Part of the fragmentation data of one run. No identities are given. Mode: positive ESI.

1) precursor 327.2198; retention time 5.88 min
105.0404:101; 107.0530:149; 119.0571:117; 121.0742:101; 147.0925:117; 157.0782:141; 161.1107:144; 168.9938:77; 171.0939:77; 199.1296:128; 227.1638:85; 325.1617:76; 325.2001:147; 327.2181:999

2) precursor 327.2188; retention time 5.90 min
81.0338:94; 91.0224:74; 95.0556:74; 107.0557:72; 119.0583:124; 121.0726:127; 131.0558:82; 133.0755:125; 143.0603:67; 171.0941:64; 185.1110:163; 213.1477:64; 325.1477:95; 327.2177:999

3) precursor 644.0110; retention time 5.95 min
105.0374:64; 119.0560:64; 149.0716:72; 201.1134:64; 304.9242:88; 325.2032:160; 327.2192:999; 328.2239:318; 339.1802:154; 340.1818:74; 341.1966:209; 343.2221:69; 641.3839:97; 644.0149:135

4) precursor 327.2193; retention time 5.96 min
81.0369:61; 91.0220:97; 95.0542:78; 119.0574:116; 129.0414:81; 131.0589:65; 133.0740:91; 145.0768:79; 147.0912:96; 157.0767:76; 159.0947:64; 171.0947:93; 309.2101:67; 327.2184:999

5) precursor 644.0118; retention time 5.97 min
119.0539:49; 157.0788:62; 271.1188:80; 325.1323:199; 325.2022:127; 327.2178:999; 328.2210:313; 329.2338:119; 339.1459:55; 339.1841:286; 341.2021:124; 343.2132:58; 641.3717:78; 644.0078:71

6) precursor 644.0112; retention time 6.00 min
271.1182:55; 285.0950:33; 325.1337:73; 325.2029:54; 327.2200:999; 328.2247:241; 329.2301:41; 337.1635:61; 339.1846:224; 340.1873:67; 341.2002:167; 342.2062:52; 343.2173:58; 357.1938:42

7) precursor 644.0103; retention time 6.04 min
271.1155:61; 285.0995:35; 287.1126:63; 311.1479:34; 325.1311:68; 327.2188:999; 328.2233:252; 329.2293:54; 339.1817:129; 340.1855:34; 341.1956:59; 343.2180:36; 641.3685:51; 644.0107:39

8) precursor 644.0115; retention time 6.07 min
287.1147:132; 311.1589:69; 325.1367:159; 327.2171:999; 328.2182:182; 329.2250:64; 339.1861:203; 341.2037:82; 342.2047:85; 343.2151:99; 371.2529:71; 641.3753:87; 642.3972:63; 644.0081:96

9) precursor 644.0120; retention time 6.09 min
121.0728:70; 147.0587:59; 171.0942:59; 324.1959:65; 325.2058:134; 327.2191:999; 328.2231:185; 339.1481:70; 339.1803:103; 341.2005:85; 343.2136:110; 520.5043:71; 641.4030:81; 644.0070:98

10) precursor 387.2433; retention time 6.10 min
155.0596:55; 161.1171:55; 204.8643:57; 206.9133:55; 220.1120:55; 222.8801:94; 225.0295:83; 233.0903:57; 327.2189:469; 328.2213:55; 343.1823:99; 371.1828:74; 385.2280:284; 387.2420:999

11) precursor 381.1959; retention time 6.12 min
93.0352:77; 107.0549:142; 144.0680:93; 145.0728:74; 147.0959:93; 159.0918:89; 163.0503:82; 171.0937:91; 173.1113:76; 185.1087:77; 339.1863:147; 357.1955:91; 379.2334:75; 381.1961:999

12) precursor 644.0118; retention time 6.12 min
285.1745:73; 287.1096:164; 311.1538:69; 325.1284:79; 325.2023:170; 327.2187:999; 328.2212:203; 339.1795:163; 357.1941:66; 377.2421:68; 381.1974:107; 641.3802:135; 642.4038:65; 644.0106:246

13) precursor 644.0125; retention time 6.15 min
181.0627:86; 271.1583:65; 287.1098:98; 325.1608:49; 325.2017:81; 327.2183:999; 328.2223:138; 339.1808:145; 341.1954:92; 641.3423:55; 641.4153:48; 642.3444:48; 642.4016:54; 644.0164:141

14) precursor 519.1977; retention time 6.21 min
121.0723:49; 163.0499:40; 175.1219:33; 191.0813:39; 241.1409:31; 315.1826:34; 324.8795:35; 327.2206:38; 344.0844:35; 371.1758:243; 457.2447:39; 519.1971:999

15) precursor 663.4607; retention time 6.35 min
149.0700:53; 201.1079:36; 245.1729:29; 267.1641:28; 327.2201:31; 343.2197:44; 345.1582:30; 345.1972:53; 347.1790:30; 358.2010:34; 359.2123:89; 660.4311:159; 661.4387:307; 663.4586:999

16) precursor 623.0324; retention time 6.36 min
289.9326:54; 331.9437:87; 351.9513:69; 393.9647:177; 413.9714:108; 415.9685:130; 455.9827:153; 457.9796:48; 475.9895:161; 477.9850:310; 540.0044:793; 541.0054:99; 558.0153:262; 623.0319:999

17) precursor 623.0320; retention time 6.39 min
289.9307:54; 331.9440:97; 351.9503:65; 393.9636:205; 413.9707:117; 415.9673:133; 455.9832:173; 457.9790:51; 475.9908:198; 477.9868:320; 540.0042:831; 541.0075:90; 558.0145:273; 623.0321:999

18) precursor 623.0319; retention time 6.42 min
289.9308:56; 331.9447:91; 351.9512:71; 393.9643:176; 413.9710:98; 415.9657:111; 455.9845:161; 457.9776:47; 475.9900:183; 477.9850:300; 540.0049:738; 541.0070:83; 558.0159:236; 623.0319:999

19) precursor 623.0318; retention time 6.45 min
289.9297:52; 331.9439:77; 351.9518:74; 393.9648:171; 413.9707:115; 415.9672:109; 455.9821:181; 457.9806:53; 475.9908:167; 477.9861:308; 540.0044:817; 541.0061:82; 558.0149:282; 623.0320:999

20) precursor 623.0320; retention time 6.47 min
289.9293:53; 331.9438:92; 351.9505:79; 393.9637:149; 413.9713:96; 415.9665:103; 455.9828:166; 457.9787:43; 475.9911:192; 477.9857:344; 540.0048:802; 541.0094:104; 558.0159:279; 623.0325:999

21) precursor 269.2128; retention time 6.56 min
119.0571:271; 143.0591:344; 145.0759:410; 147.0925:275; 157.0782:503; 159.0935:518; 161.1095:341; 171.0944:680; 173.1098:381; 185.1116:528; 197.1127:259; 199.1278:558; 213.1438:472; 269.2122:999

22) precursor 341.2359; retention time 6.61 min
81.0354:57; 91.0223:58; 95.0515:57; 119.0568:66; 144.9653:90; 159.0937:59; 171.0920:52; 178.1113:76; 199.1279:51; 208.9068:50; 254.9302:60; 300.8988:50; 339.1819:158; 341.2354:999

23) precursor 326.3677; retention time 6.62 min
107.0553:31; 109.0718:27; 121.0735:39; 123.0158:27; 145.0766:31; 147.0937:73; 157.0758:30; 159.0927:45; 161.1084:47; 186.2032:216; 187.2049:37; 204.8676:47; 213.1423:29; 326.3678:999

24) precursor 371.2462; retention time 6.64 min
93.0383:77; 133.0758:74; 135.0917:84; 159.0939:90; 161.1075:145; 162.9815:77; 163.1245:100; 187.1300:116; 191.1257:71; 233.1337:64; 305.0895:68; 311.2223:185; 369.1998:135; 371.2473:999

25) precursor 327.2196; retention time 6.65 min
98.9554:209; 105.0391:352; 119.0554:481; 121.0732:288; 131.0591:223; 133.0745:373; 135.0883:234; 137.0723:195; 145.0760:197; 159.0961:234; 185.1144:227; 186.2004:436; 204.8693:234; 327.2184:999

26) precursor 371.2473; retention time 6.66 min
81.0348:75; 117.0415:62; 119.0579:59; 121.0749:73; 123.0863:65; 133.0766:73; 147.0926:117; 159.0935:85; 187.1281:62; 188.8974:89; 206.9130:58; 311.2221:159; 369.1967:93; 371.2471:999

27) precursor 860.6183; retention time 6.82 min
104.0762:510; 124.9697:41; 184.0540:163; 264.9099:41; 405.2613:55; 429.2556:93; 456.3145:41; 464.3468:106; 482.3567:429; 483.3607:175; 544.3109:58; 842.6068:109; 843.6001:63; 860.6191:999

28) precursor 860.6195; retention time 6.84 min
104.0762:544; 140.0436:68; 184.0521:201; 223.0400:66; 343.2087:55; 421.2247:55; 464.3552:99; 482.3569:636; 483.3644:91; 544.3071:91; 842.6100:101; 843.6069:80; 844.6081:70; 860.6232:999

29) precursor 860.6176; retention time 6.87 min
104.0765:329; 105.0800:87; 184.0522:324; 355.1840:47; 389.1346:46; 447.2792:86; 460.8925:39; 464.3458:98; 482.3602:368; 483.3601:79; 562.3251:51; 842.5984:112; 843.6182:53; 860.6202:999

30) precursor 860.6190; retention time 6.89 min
104.0761:402; 105.0798:52; 184.0519:159; 428.8484:40; 465.3600:47; 482.3568:459; 483.3587:154; 484.3658:44; 544.3144:146; 545.3134:51; 562.3175:53; 842.5995:57; 843.6087:43; 860.6197:999

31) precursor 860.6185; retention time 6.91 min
104.0760:637; 184.0530:232; 186.0575:43; 226.9316:53; 343.2161:55; 464.3506:65; 482.3570:529; 483.3624:231; 499.2794:44; 543.3237:43; 544.3221:77; 842.6040:91; 857.5356:46; 860.6215:999

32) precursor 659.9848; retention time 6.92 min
123.0540:166; 179.0490:209; 190.0860:169; 327.2144:247; 338.1778:228; 339.1831:449; 341.1954:552; 342.2037:221; 343.2163:271; 353.1573:243; 355.1740:188; 628.4054:171; 657.4086:999; 658.4157:428

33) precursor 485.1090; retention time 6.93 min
157.0755:21; 165.0316:26; 169.1056:21; 267.1942:18; 285.2065:28; 303.2159:29; 325.1972:30; 357.1778:25; 389.8163:18; 463.2448:24; 485.1093:999

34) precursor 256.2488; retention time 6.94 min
98.9537:202; 102.0618:86; 116.9692:158; 134.9369:104; 144.9648:57; 152.9500:53; 152.9951:56; 158.9994:56; 177.0079:97; 212.2228:68; 256.2478:999

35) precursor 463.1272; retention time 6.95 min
193.0561:77; 207.0153:177; 223.0471:483; 224.0454:210; 225.0267:999; 226.0302:97; 266.9850:146; 281.0383:410; 283.0356:123; 284.9952:159; 299.0493:959; 300.0532:262; 301.0479:106; 355.0608:121

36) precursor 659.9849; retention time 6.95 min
177.0710:274; 327.2160:216; 338.1722:210; 339.1836:257; 341.1477:212; 341.1979:658; 341.2307:229; 342.2034:195; 343.2118:297; 355.1793:240; 357.1911:480; 374.2044:195; 657.4135:999; 658.4216:592

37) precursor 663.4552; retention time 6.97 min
121.0759:45; 175.0876:49; 184.0528:46; 197.1141:41; 201.1436:40; 342.1923:38; 343.2174:126; 347.2148:42; 359.2083:70; 392.8731:38; 648.1649:46; 660.4356:164; 661.4446:562; 663.4563:999

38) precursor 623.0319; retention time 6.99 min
289.9308:48; 331.9441:77; 351.9521:71; 393.9637:174; 413.9711:98; 415.9652:84; 455.9825:150; 457.9792:46; 475.9900:174; 477.9861:274; 540.0046:750; 541.0052:76; 558.0157:222; 623.0317:999

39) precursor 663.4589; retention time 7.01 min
123.0161:31; 229.1009:28; 341.1943:47; 343.2163:82; 345.2002:49; 347.1707:62; 357.1955:54; 361.2238:40; 392.8723:33; 423.2603:34; 660.4332:170; 661.3587:59; 661.4432:365; 663.4588:999

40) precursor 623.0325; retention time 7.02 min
269.9236:56; 289.9293:55; 331.9453:97; 351.9509:78; 393.9637:217; 413.9706:127; 415.9673:125; 455.9841:177; 475.9905:191; 477.9852:345; 540.0038:860; 541.0074:84; 558.0146:319; 623.0319:999

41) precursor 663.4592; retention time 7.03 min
199.1241:48; 343.2159:107; 355.1760:90; 357.1981:75; 359.1758:43; 359.2057:63; 360.2130:48; 377.1839:60; 377.2206:41; 605.4163:50; 660.4296:130; 661.3860:77; 661.4434:557; 663.4621:999

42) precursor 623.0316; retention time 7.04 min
289.9300:54; 331.9444:91; 351.9513:67; 353.9495:44; 393.9643:174; 413.9708:124; 415.9664:99; 455.9833:170; 475.9900:167; 477.9844:270; 540.0045:737; 541.0066:94; 558.0150:243; 623.0317:999

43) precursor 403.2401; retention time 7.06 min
80.9137:42; 148.9991:123; 153.0681:39; 231.0229:35; 283.2503:45; 341.1920:42; 343.2269:51; 403.2397:999

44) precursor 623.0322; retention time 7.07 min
289.9300:55; 331.9436:81; 351.9509:72; 393.9644:166; 413.9715:118; 415.9670:126; 455.9816:132; 457.9809:55; 475.9911:183; 477.9849:324; 540.0050:860; 541.0057:110; 558.0166:271; 623.0318:999

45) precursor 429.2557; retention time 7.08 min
109.0722:120; 110.0766:60; 158.9413:57; 159.0931:57; 167.0811:213; 188.9955:283; 301.1319:284; 302.1301:57; 311.2810:93; 315.1083:378; 316.1117:57; 427.2395:999; 427.2943:154; 429.2563:231

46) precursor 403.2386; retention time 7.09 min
127.0829:70; 148.9962:66; 277.0893:80; 283.2510:68; 299.1485:54; 401.2249:51; 403.2381:999

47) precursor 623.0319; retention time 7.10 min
289.9309:45; 331.9442:102; 351.9500:85; 393.9643:180; 413.9713:121; 415.9664:100; 455.9836:156; 457.9782:47; 475.9908:182; 477.9845:328; 540.0038:828; 541.0073:100; 558.0165:272; 623.0324:999

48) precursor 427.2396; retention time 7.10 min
109.0693:36; 139.0464:35; 167.0816:213; 168.0827:64; 170.9821:41; 188.9958:109; 190.0015:34; 203.0811:39; 301.1289:170; 302.1325:85; 311.2805:37; 315.1078:225; 316.1158:72; 427.2412:999

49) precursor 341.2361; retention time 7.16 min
107.0552:55; 123.0564:64; 133.0727:63; 135.0908:55; 159.0948:53; 169.0859:55; 187.1312:45; 222.1254:47; 231.0827:53; 267.0775:49; 267.1931:53; 339.1731:64; 339.2011:56; 341.2367:999

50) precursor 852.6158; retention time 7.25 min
85.0679:62; 123.0899:51; 184.0528:289; 185.1135:55; 226.9347:85; 233.1436:52; 353.2702:53; 397.1770:51; 425.2965:73; 455.2085:62; 667.6057:999; 668.6063:331; 669.6250:129; 850.7385:69

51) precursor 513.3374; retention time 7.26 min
145.0735:17; 181.0633:12; 205.0656:14; 206.0732:14; 211.0724:19; 283.2504:18; 326.2933:13; 343.2033:12; 369.2206:14; 469.2672:13; 507.1325:12; 511.2929:15; 511.3377:33; 513.3372:999

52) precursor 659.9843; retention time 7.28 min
163.0886:161; 327.2216:161; 339.1739:211; 341.2000:321; 342.2091:181; 343.2159:204; 344.2176:227; 356.1868:144; 357.1911:173; 359.2088:303; 371.1592:143; 656.4116:138; 657.4166:999; 658.4199:518

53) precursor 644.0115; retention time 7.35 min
135.0902:229; 197.0621:238; 325.1990:412; 327.2167:572; 341.1976:600; 343.2046:297; 355.1749:312; 357.1885:366; 502.4986:323; 503.5024:233; 520.5021:515; 641.4180:999; 642.4312:423; 644.0068:722

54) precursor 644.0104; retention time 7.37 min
123.0134:248; 201.1021:248; 325.2035:405; 326.2104:273; 327.2210:741; 339.1884:343; 340.1876:260; 341.1991:768; 342.2033:260; 343.2146:246; 502.4914:540; 641.3992:999; 642.4302:497; 644.0073:395

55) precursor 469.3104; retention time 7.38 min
109.0737:25; 137.0701:27; 194.9177:26; 200.9360:25; 209.0603:23; 255.1198:23; 262.9144:28; 266.8994:24; 330.8972:24; 341.1920:30; 467.2562:26; 467.3065:48; 469.3114:999

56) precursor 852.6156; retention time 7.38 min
85.0679:147; 161.1066:70; 184.0532:602; 185.0526:62; 281.1416:54; 373.9412:48; 426.1698:53; 428.3213:71; 665.5699:55; 667.6029:999; 668.6049:546; 669.6166:125; 732.4479:56; 850.7174:79

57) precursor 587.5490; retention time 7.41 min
123.0505:30; 137.0719:33; 140.0460:30; 147.0939:45; 177.1129:31; 193.0652:29; 305.1624:29; 339.1877:29; 455.9808:33; 558.0212:74; 584.3970:40; 585.3931:191; 586.0333:31; 587.5475:999

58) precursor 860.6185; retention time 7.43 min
104.0765:326; 124.9731:29; 184.0538:229; 405.2705:44; 464.3452:45; 482.3571:464; 483.3600:122; 484.3637:45; 544.3105:58; 562.3190:41; 588.5507:34; 842.6079:55; 843.6131:30; 860.6193:999

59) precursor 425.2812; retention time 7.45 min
90.9428:56; 107.0563:31; 123.0533:31; 148.9981:34; 163.0922:31; 179.0807:39; 181.0626:60; 315.1087:160; 317.1279:32; 402.4914:31; 425.2807:999

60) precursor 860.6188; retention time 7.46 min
99.0860:34; 104.0760:486; 105.0805:45; 184.0524:220; 447.2802:64; 464.3529:74; 482.3559:519; 483.3605:151; 544.3120:64; 545.3228:39; 553.2563:63; 842.5984:119; 843.6127:63; 860.6179:999

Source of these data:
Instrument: maXis
Run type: standard
Method: C18 reverse phase, ESI positive, maXis
Extract: dichloromethane-methanol (1:1)
Material: cembrane diterpene reference compounds
Data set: Sarcophyton coral samples from Palau
Accession: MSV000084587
